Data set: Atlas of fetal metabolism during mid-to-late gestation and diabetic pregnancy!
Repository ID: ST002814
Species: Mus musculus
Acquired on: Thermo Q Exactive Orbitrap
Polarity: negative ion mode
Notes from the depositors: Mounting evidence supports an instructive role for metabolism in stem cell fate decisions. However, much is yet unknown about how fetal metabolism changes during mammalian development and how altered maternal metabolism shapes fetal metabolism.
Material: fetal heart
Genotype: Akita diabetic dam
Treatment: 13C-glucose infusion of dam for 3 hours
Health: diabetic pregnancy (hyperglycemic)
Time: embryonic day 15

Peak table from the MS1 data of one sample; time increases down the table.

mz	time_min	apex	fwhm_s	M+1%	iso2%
202.0714	4.01	1.8e4	62	-	-
120.0653	4.01	1.4e4	71	-	-
94.9761	4.01	1.2e4	26	-	-
410.0868	4.06	1.1e5	29	-	-
326.1240	4.06	9.8e4	49	23	-
462.1721	4.06	8.3e4	23	19	-
179.0106	4.06	4.1e4	39	-	-
425.1195	4.06	3.2e4	33	-	-
293.1433	4.06	3.2e4	42	-	-
165.9938	4.06	2.0e4	23	-	-
351.1321	4.06	1.7e4	19	-	-
218.0096	4.06	1.7e4	19	-	-
103.0417	4.06	1.7e4	16	-	-
353.1145	4.06	1.5e4	23	-	-
82.9528	4.11	2.0e5	19	-	-
327.0232	4.11	1.9e5	19	-	-
408.1405	4.11	1.2e5	26	27	-
215.1280	4.11	7.7e4	58	-	-
338.0364	4.11	6.8e4	36	-	-
84.9499	4.11	6.7e4	16	-	-
301.1401	4.11	6.6e4	81	-	-
184.9670	4.11	5.9e4	78	-	-
329.0202	4.11	5.2e4	23	-	-
296.0995	4.11	5.1e4	46	-	-
440.0972	4.11	5.0e4	26	-	-
148.0602	4.11	4.5e4	39	-	-
103.0501	4.11	3.0e4	42	-	-
256.9190	4.11	2.3e4	20	-	-
198.0147	4.11	2.2e4	33	-	-
248.0536	4.11	1.8e4	26	-	-
96.9835	4.11	1.7e4	68	-	-
243.0617	4.17	2.3e5	39	10	-
183.0417	4.17	9.1e4	42	-	-
422.0868	4.17	7.4e4	29	-	-
79.9556	4.17	6.8e4	171	-	-
289.1401	4.17	6.6e4	52	-	-
265.0439	4.17	6.6e4	26	-	-
147.0439	4.17	4.9e4	26	-	-
454.1493	4.17	4.7e4	32	-	-
150.0218	4.17	4.0e4	46	-	-
460.1752	4.17	3.9e4	49	-	-
103.0278	4.17	3.3e4	23	-	-
203.1029	4.17	2.9e4	42	-	-
298.1600	4.17	2.7e4	36	-	-
389.1049	4.17	2.5e4	16	-	-
375.1589	4.17	2.5e4	36	-	-
203.0317	4.17	2.2e4	23	-	-
392.1377	4.17	2.0e4	23	-	-
476.1310	4.17	2.0e4	19	-	-
271.0392	4.17	1.8e4	23	-	-
107.0595	4.17	1.5e4	45	-	-
223.0275	4.17	1.3e4	16	-	-
89.0449	4.22	2.1e5	16	-	-
245.0774	4.22	2.0e5	33	11	-
292.1399	4.22	1.8e5	39	-	-
350.1086	4.22	9.9e4	36	-	-
94.9892	4.22	3.7e4	62	-	-
305.0873	4.22	2.6e4	29	-	-
305.0363	4.22	2.4e4	26	-	-
209.0898	4.22	2.1e4	158	-	-
179.0163	4.22	1.7e4	13	-	-
329.0390	4.22	1.7e4	16	-	-
178.0237	4.22	1.5e4	33	-	-
71.0125	4.28	8.0e4	65	-	-
90.0357	4.28	7.4e4	30	-	-
328.0448	4.28	6.0e4	36	-	-
90.0288	4.28	5.8e4	29	-	-
130.9299	4.28	3.4e4	167	-	-
174.0397	4.28	3.3e4	36	-	-
298.9892	4.28	3.1e4	26	-	-
90.0034	4.28	3.0e4	26	-	-
93.0164	4.28	2.8e4	273	-	-
125.0231	4.28	2.5e4	36	-	-
251.0589	4.28	2.4e4	36	-	-
317.0166	4.28	2.3e4	26	-	-
94.9916	4.28	2.2e4	103	-	-
240.1430	4.28	2.1e4	116	-	-
211.0078	4.28	2.0e4	26	-	-
143.0113	4.28	1.7e4	81	-	-
85.0030	4.28	1.5e4	90	-	-
294.1462	4.28	1.4e4	29	-	-
239.0394	4.33	8.1e4	26	-	-
269.1029	4.33	7.5e4	49	-	-
233.0830	4.33	7.3e4	23	-	-
404.1302	4.33	6.9e4	36	-	-
346.1184	4.33	6.9e4	30	-	-
201.0567	4.33	4.7e4	26	-	-
413.1670	4.33	4.6e4	33	-	-
279.0386	4.33	4.6e4	36	-	-
115.0194	4.33	4.0e4	36	-	-
197.0048	4.33	3.9e4	23	-	-
166.0289	4.33	3.6e4	84	-	-
289.9853	4.33	2.8e4	23	-	-
293.0512	4.33	2.3e4	13	-	-
448.1753	4.33	2.3e4	71	-	-
177.9915	4.33	2.2e4	26	-	-
346.0560	4.33	2.1e4	16	-	-
307.0609	4.33	1.9e4	49	-	-
481.1924	4.33	1.7e4	26	-	-
425.0127	4.33	1.7e4	23	-	-
92.0421	4.39	1.2e5	16	-	-
157.0119	4.39	1.2e5	30	-	-
94.0372	4.39	5.8e4	29	-	-
92.0564	4.39	5.1e4	20	-	-
304.1033	4.39	4.3e4	36	-	-
411.0893	4.39	3.5e4	52	-	-
324.0742	4.39	3.3e4	30	-	-
178.0248	4.39	2.8e4	45	-	-
167.0527	4.39	2.8e4	206	-	-
193.0496	4.39	2.7e4	33	-	-
305.1363	4.39	2.2e4	16	-	-
390.1149	4.39	2.1e4	13	-	-
204.0506	4.39	2.1e4	29	-	-
334.0264	4.39	2.0e4	39	-	-
294.1787	4.39	1.8e4	65	-	-
406.0919	4.39	1.6e4	13	-	-
254.0696	4.39	1.3e4	26	-	-
162.0218	4.44	1.5e5	29	-	-
172.0604	4.44	1.3e5	30	-	-
92.0432	4.44	1.3e5	33	-	-
270.9752	4.44	1.2e5	29	-	-
287.9893	4.44	7.8e4	23	-	-
223.0386	4.44	6.4e4	30	-	-
90.0364	4.44	6.0e4	26	-	-
374.1564	4.44	5.9e4	16	-	-
193.0709	4.44	4.6e4	36	-	-
232.9240	4.44	4.5e4	26	-	-
183.0284	4.44	4.2e4	74	-	-
217.0346	4.44	3.7e4	23	-	-
192.9972	4.44	3.6e4	26	-	-
166.0303	4.44	3.5e4	138	-	-
194.9050	4.44	3.4e4	113	-	-
166.0605	4.44	3.2e4	81	-	-
164.0342	4.44	3.1e4	45	-	-
366.9626	4.44	3.0e4	26	-	-
269.9787	4.44	3.0e4	26	-	-
154.0246	4.44	2.7e4	30	-	-
133.0301	4.44	2.6e4	26	-	-
168.0572	4.44	2.5e4	244	-	-
288.1073	4.44	2.3e4	13	-	-
147.0480	4.44	2.3e4	16	-	-
290.9824	4.44	1.8e4	16	-	-
259.9202	4.44	1.8e4	26	-	-
194.9391	4.44	1.7e4	129	-	-
89.0286	4.50	1.7e5	26	-	-
226.0826	4.50	1.1e5	29	-	-
89.0168	4.50	1.1e5	36	-	-
182.9373	4.50	9.8e4	84	-	-
115.0024	4.50	7.8e4	177	-	-
89.0355	4.50	6.2e4	32	-	-
130.1022	4.50	5.9e4	26	-	-
359.1243	4.50	5.2e4	49	34	-
154.9461	4.50	5.1e4	36	-	-
174.0762	4.50	4.9e4	29	-	-
88.9562	4.50	3.9e4	33	-	-
158.0447	4.50	2.4e4	23	-	-
317.1246	4.50	2.2e4	29	-	-
243.1232	4.50	1.6e4	20	-	-
181.0166	4.55	1.8e5	19	-	-
207.0766	4.55	9.0e4	23	-	-
304.0521	4.55	7.2e4	23	-	-
189.0546	4.55	7.1e4	29	-	-
158.9580	4.55	6.8e4	19	-	-
219.0767	4.55	6.1e4	26	-	-
118.0497	4.55	5.0e4	42	-	-
343.0628	4.55	4.8e4	30	-	-
268.9456	4.55	3.2e4	16	-	-
131.0831	4.55	2.7e4	42	-	-
230.1139	4.55	2.3e4	23	-	-
99.0062	4.55	2.2e4	106	-	-
142.0861	4.55	2.2e4	103	-	-
341.1746	4.55	2.1e4	16	-	-
78.9941	4.55	1.9e4	26	-	-
159.0288	4.55	1.9e4	19	-	-
114.0184	4.55	1.8e4	67	-	-
173.0922	4.55	1.8e4	13	-	-
347.1105	4.55	1.5e4	16	-	-
171.0037	4.55	1.5e4	26	-	-
116.0340	4.61	1.6e5	58	-	-
89.0174	4.61	1.4e5	16	-	-
270.1015	4.61	8.4e4	23	-	-
258.9206	4.61	6.8e4	158	-	-
396.0713	4.61	4.9e4	13	-	-
325.9669	4.61	4.7e4	13	-	-
173.9564	4.61	3.5e4	42	-	-
174.9536	4.61	2.6e4	45	-	-
142.9949	4.61	2.5e4	29	-	-
382.0528	4.61	2.5e4	33	-	-
261.1493	4.61	1.7e4	229	-	-
328.1548	4.61	1.5e4	55	-	-
392.0313	4.61	1.1e4	32	-	-
89.0460	4.66	1.5e5	13	-	-
160.0967	4.66	7.8e4	35	-	-
158.1174	4.66	6.4e4	35	-	-
348.0906	4.66	5.4e4	29	-	-
184.0970	4.66	4.7e4	35	-	-
302.0001	4.66	4.0e4	13	-	-
130.0466	4.66	3.0e4	29	-	-
308.0728	4.66	2.8e4	39	-	-
363.0897	4.66	2.3e4	19	-	-
239.0647	4.66	1.7e4	16	-	-
277.1837	4.66	1.6e4	19	-	-
223.0099	4.66	1.6e4	13	-	-
306.0575	4.71	1.7e5	26	-	-
264.1086	4.71	6.3e4	35	-	-
197.0212	4.71	3.1e4	35	-	-
173.9831	4.71	3.1e4	22	-	-
322.1138	4.71	2.5e4	29	-	-
249.1491	4.71	2.2e4	248	-	-
130.1064	4.71	2.2e4	19	-	-
159.0764	4.71	1.8e4	22	-	-
215.0644	4.71	1.8e4	13	-	-
182.9548	4.76	8.0e4	35	-	-
130.1034	4.76	5.0e4	22	-	-
213.0120	4.76	4.6e4	26	-	-
132.0903	4.76	2.7e4	39	-	-
220.0080	4.76	2.5e4	16	-	-
339.1225	4.76	2.5e4	32	-	-
130.1256	4.76	2.2e4	32	-	-
355.1871	4.76	2.1e4	22	-	-
196.0720	4.76	1.7e4	26	-	-
221.1815	4.76	1.3e4	35	-	-
152.0089	4.82	1.9e5	29	-	-
280.0783	4.82	1.2e5	22	17	-
202.1076	4.82	1.2e5	45	-	-
251.0315	4.82	1.0e5	26	-	-
101.9795	4.82	5.9e4	26	-	-
220.0923	4.82	5.7e4	29	-	-
236.9793	4.82	4.7e4	19	-	-
300.1196	4.82	4.6e4	26	-	-
444.1980	4.82	3.7e4	38	-	-
136.0062	4.82	3.0e4	29	-	-
339.9266	4.82	2.9e4	22	-	-
114.9568	4.82	2.0e4	132	-	-
130.0659	4.82	1.8e4	26	-	-
208.0719	4.82	1.5e4	22	-	-
342.2644	4.82	1.4e4	16	-	-
160.0240	4.82	1.2e4	38	-	-
226.0673	4.87	1.2e5	32	-	-
176.0555	4.87	9.3e4	29	-	-
373.0916	4.87	4.3e4	22	-	-
179.0662	4.87	3.6e4	19	-	-
130.0688	4.87	3.5e4	32	-	-
239.9869	4.87	2.8e4	16	-	-
533.2276	4.87	2.6e4	29	-	-
182.0484	4.87	2.4e4	26	-	-
235.0817	4.87	2.2e4	35	-	-
254.0755	4.87	2.1e4	22	-	-
316.1162	4.87	2.0e4	38	-	-
123.9874	4.87	2.0e4	22	-	-
100.0517	4.87	1.6e4	19	-	-
86.0234	4.87	1.5e4	42	-	-
231.0981	4.87	1.5e4	22	-	-
116.9058	4.87	1.0e4	22	-	-
310.0963	4.92	1.4e5	32	21	-
201.1124	4.92	9.2e4	38	-	-
163.0714	4.92	6.1e4	32	-	-
283.1329	4.92	3.7e4	32	-	-
313.9306	4.92	3.7e4	35	-	-
150.0161	4.92	3.4e4	29	-	-
341.1195	4.92	3.1e4	25	-	-
296.0732	4.92	3.0e4	25	-	-
236.9527	4.92	3.0e4	35	-	-
151.0249	4.92	2.5e4	25	-	-
237.9499	4.92	2.0e4	32	-	-
352.0504	4.92	1.9e4	22	-	-
134.0810	4.92	1.3e4	16	-	-
130.0133	4.92	1.0e4	22	-	-
141.0908	4.92	9.9e3	19	-	-
187.0714	4.98	1.8e5	25	8	-
182.9879	4.98	8.7e4	45	-	-
131.0086	4.98	4.9e4	29	-	-
330.0686	4.98	4.7e4	28	-	-
478.1606	4.98	3.2e4	28	-	-
112.0140	4.98	3.0e4	25	-	-
250.0675	4.98	2.9e4	16	-	-
384.1520	4.98	2.5e4	19	-	-
266.0892	4.98	2.4e4	32	-	-
351.0554	4.98	2.2e4	25	-	-
100.0391	4.98	1.9e4	103	-	-
337.0869	4.98	1.7e4	16	-	-
328.9746	4.98	1.6e4	22	-	-
203.1115	4.98	1.5e4	48	-	-
271.0490	4.98	1.5e4	19	-	-
240.0461	4.98	1.5e4	28	-	-
215.9868	4.98	1.5e4	13	-	-
241.1077	4.98	1.4e4	25	-	-
120.0653	4.98	1.4e4	51	-	-
406.1335	4.98	1.3e4	16	-	-
171.0190	4.98	1.1e4	13	-	-
390.1336	5.03	8.1e4	32	16	43
188.0355	5.03	4.5e4	25	-	-
317.1001	5.03	4.5e4	29	-	-
253.0496	5.03	3.9e4	28	-	-
289.0552	5.03	3.3e4	28	-	-
229.0072	5.03	2.5e4	16	-	-
189.0873	5.03	2.0e4	19	-	-
435.0973	5.03	1.9e4	41	-	-
248.0773	5.03	1.5e4	38	-	-
319.0764	5.03	1.2e4	13	-	-
326.1875	5.03	1.1e4	38	-	-
126.0184	5.08	1.7e5	26	-	-
278.1242	5.08	1.0e5	32	19	-
231.0229	5.08	8.6e4	19	23	80
320.1611	5.08	6.8e4	19	-	-
182.0118	5.08	4.7e4	26	-	-
288.0593	5.08	4.6e4	29	-	-
209.0407	5.08	4.2e4	19	-	-
266.0629	5.08	3.2e4	26	-	-
166.0473	5.08	2.1e4	35	-	-
317.0785	5.08	1.7e4	25	-	-
185.0921	5.08	1.7e4	38	-	-
265.1477	5.08	1.5e4	26	-	-
127.0501	5.08	1.5e4	22	-	-
418.1826	5.08	1.5e4	35	-	-
284.1443	5.08	1.3e4	22	-	-
100.0027	5.08	1.1e4	26	-	-
414.1699	5.14	1.5e5	22	18	-
182.9551	5.14	8.4e4	61	-	-
291.1383	5.14	7.3e4	22	-	-
95.0238	5.14	6.5e4	29	-	-
322.0082	5.14	5.3e4	26	-	-
168.0269	5.14	4.5e4	19	-	-
357.1335	5.14	3.7e4	19	-	-
436.1516	5.14	3.0e4	22	-	-
137.0233	5.14	2.5e4	48	-	-
104.0341	5.14	2.2e4	19	-	-
82.0285	5.14	1.5e4	16	-	-
275.9348	5.14	1.4e4	51	-	-
335.0892	5.14	1.4e4	12	-	-
327.9966	5.14	1.3e4	12	-	-
132.1018	5.14	1.2e4	19	-	-
171.0403	5.14	1.2e4	19	-	-
119.0337	5.19	1.6e5	55	-	-
199.0713	5.19	1.5e5	32	-	-
195.0436	5.19	1.0e5	22	-	-
320.0106	5.19	9.7e4	16	-	-
74.0234	5.19	6.1e4	29	-	-
265.0569	5.19	4.9e4	26	-	-
285.0934	5.19	4.1e4	13	-	-
182.9300	5.19	3.8e4	22	-	-
254.0150	5.19	3.6e4	19	-	-
283.0780	5.19	3.4e4	16	-	-
241.0381	5.19	3.2e4	19	-	-
317.9949	5.19	3.1e4	19	-	-
429.1537	5.19	2.8e4	12	-	-
233.0661	5.19	2.5e4	26	-	-
209.0232	5.19	2.2e4	16	-	-
343.0628	5.19	1.8e4	16	-	-
203.0503	5.19	1.8e4	16	-	-
154.0246	5.19	1.8e4	19	-	-
154.0498	5.19	1.7e4	19	-	-
184.9687	5.19	1.7e4	25	-	-
173.9567	5.19	1.5e4	16	-	-
179.0204	5.19	1.5e4	13	-	-
268.0593	5.19	1.4e4	16	-	-
215.1031	5.19	1.4e4	22	-	-
185.0560	5.19	1.4e4	19	-	-
271.0821	5.19	1.3e4	13	-	-
126.9038	5.24	2.1e5	23	-	-
203.0665	5.24	1.2e5	26	-	-
240.9953	5.24	4.4e4	23	-	-
136.0392	5.24	4.0e4	26	-	-
237.0546	5.24	3.7e4	29	-	-
184.9331	5.24	3.6e4	132	-	-
121.0494	5.24	3.3e4	29	-	-
210.0434	5.24	3.2e4	26	-	-
182.9983	5.24	2.7e4	16	-	-
336.0786	5.24	2.0e4	13	-	-
185.0209	5.24	1.9e4	19	-	-
308.1349	5.24	1.8e4	16	-	-
182.9353	5.30	1.1e5	54	-	-
226.0020	5.30	8.9e4	19	-	-
284.0149	5.30	5.3e4	16	-	-
298.9560	5.30	5.1e4	16	-	-
337.0440	5.30	5.0e4	26	-	-
467.1178	5.30	4.7e4	13	-	-
126.9860	5.30	4.7e4	20	-	-
368.0724	5.30	2.8e4	16	-	-
404.1669	5.30	2.6e4	48	-	-
155.0338	5.30	2.2e4	42	-	-
193.1071	5.30	1.6e4	125	-	-
380.9882	5.35	1.2e5	42	-	-
450.9794	5.35	1.1e5	39	19	-
344.0746	5.35	1.0e5	16	-	-
346.0902	5.35	9.6e4	13	-	-
403.1116	5.35	9.4e4	16	-	-
633.1752	5.35	7.9e4	122	-	-
102.0184	5.35	7.9e4	29	-	-
425.1091	5.35	6.8e4	20	-	-
198.9612	5.35	6.7e4	16	-	-
163.0601	5.35	4.6e4	45	-	-
155.0450	5.35	4.6e4	26	-	-
437.1688	5.35	4.6e4	16	-	-
137.0344	5.35	3.7e4	35	-	-
182.9741	5.35	3.4e4	167	-	-
347.0178	5.35	3.0e4	16	-	-
158.0448	5.35	2.8e4	26	-	-
365.1353	5.35	2.1e4	23	-	-
458.9654	5.35	1.9e4	29	-	-
